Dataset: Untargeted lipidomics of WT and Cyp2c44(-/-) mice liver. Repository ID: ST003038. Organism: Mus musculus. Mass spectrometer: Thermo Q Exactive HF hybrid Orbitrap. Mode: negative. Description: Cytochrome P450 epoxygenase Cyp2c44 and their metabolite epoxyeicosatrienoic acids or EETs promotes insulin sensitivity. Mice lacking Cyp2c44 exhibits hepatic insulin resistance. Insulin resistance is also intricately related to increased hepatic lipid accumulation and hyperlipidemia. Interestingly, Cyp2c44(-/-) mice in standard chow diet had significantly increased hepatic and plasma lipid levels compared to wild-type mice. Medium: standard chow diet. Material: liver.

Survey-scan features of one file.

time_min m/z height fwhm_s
2.87 265.1485 9.6e5 10
2.87 309.2085 4.2e5 18
2.87 323.2240 2.2e5 13
2.87 501.3238 1.2e5 12
2.89 530.3072 8.0e4 10
2.90 257.0495 1.2e5 7
2.90 487.3447 8.4e4 12
2.92 279.1975 2.4e5 16
2.95 269.2129 2.9e5 12
2.95 327.2553 2.9e5 14
2.97 335.2242 1.4e5 51
2.97 459.2319 1.3e5 12
2.98 540.2736 8.8e4 12
3.00 239.1660 9.5e4 10
3.04 562.9576 2.0e5 15
3.04 373.2032 8.2e4 12
3.08 369.2658 2.3e5 21
3.08 225.0134 1.6e5 106
3.08 267.1609 1.0e5 11
3.09 527.1602 3.1e5 9
3.09 403.1533 2.1e5 9
3.09 430.1728 2.0e5 9
3.09 414.1865 1.8e5 9
3.14 413.1830 8.6e5 9
3.14 481.1703 3.7e5 9
3.14 337.2399 3.6e5 13
3.14 408.2226 3.4e5 9
3.14 293.2133 2.9e5 15
3.14 363.2556 1.8e5 12
3.14 528.1628 1.1e5 9
3.14 437.2919 8.2e4 12
3.15 430.2060 9.7e4 9
3.17 325.2396 6.8e5 13
3.17 212.9115 1.1e5 76
3.17 384.2228 1.1e5 9
3.22 315.2551 1.4e5 11
3.24 399.2763 1.6e5 19
3.26 529.3187 3.4e5 7
3.26 610.3152 2.0e5 7
3.26 315.1975 8.4e4 9
